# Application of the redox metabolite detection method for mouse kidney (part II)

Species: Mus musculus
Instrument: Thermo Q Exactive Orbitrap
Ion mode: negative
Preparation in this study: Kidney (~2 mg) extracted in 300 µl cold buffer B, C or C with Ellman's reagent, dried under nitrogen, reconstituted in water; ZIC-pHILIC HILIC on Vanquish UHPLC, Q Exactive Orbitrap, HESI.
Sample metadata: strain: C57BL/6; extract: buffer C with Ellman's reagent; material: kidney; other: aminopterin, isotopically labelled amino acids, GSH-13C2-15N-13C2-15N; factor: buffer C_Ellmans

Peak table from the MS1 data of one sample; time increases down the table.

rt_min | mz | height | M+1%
12.12 | 124.994 | 1.0e6 | -
12.12 | 154.985 | 8.9e5 | -
12.12 | 136.994 | 8.1e5 | -
12.12 | 197.912 | 5.3e5 | -
12.12 | 168.984 | 3.1e5 | -
12.12 | 293.937 | 2.0e5 | -
12.12 | 364.992 | 1.8e5 | 6
12.12 | 420.958 | 1.4e5 | -
12.12 | 305.068 | 1.3e5 | -
12.16 | 168.991 | 3.1e5 | -
12.16 | 151.040 | 3.0e5 | -
12.16 | 264.161 | 2.5e5 | -
12.16 | 235.170 | 2.2e5 | -
12.16 | 339.993 | 2.1e5 | 16
12.16 | 154.994 | 2.0e5 | -
12.16 | 318.095 | 1.5e5 | -
12.16 | 652.868 | 1.5e5 | -
12.16 | 301.531 | 1.4e5 | -
12.16 | 639.941 | 1.4e5 | 12
12.16 | 411.996 | 1.3e5 | -
12.19 | 108.000 | 1.1e6 | -
12.19 | 418.963 | 1.1e6 | 19
12.19 | 135.986 | 7.4e5 | -
12.19 | 317.946 | 4.9e5 | 3
12.19 | 169.992 | 4.4e5 | -
12.19 | 154.996 | 4.0e5 | -
12.19 | 638.033 | 3.6e5 | 11
12.19 | 138.986 | 2.4e5 | -
12.19 | 275.964 | 2.0e5 | -
12.19 | 231.031 | 1.8e5 | -
12.19 | 131.035 | 1.4e5 | -
12.19 | 538.922 | 1.4e5 | -
12.19 | 458.948 | 1.1e5 | -
12.19 | 478.088 | 9.9e4 | -
12.21 | 440.945 | 1.5e5 | -
12.23 | 264.952 | 1.1e6 | -
12.23 | 198.002 | 1.1e6 | -
12.23 | 460.901 | 6.8e5 | -
12.23 | 115.076 | 6.1e5 | -
12.23 | 297.912 | 4.6e5 | -
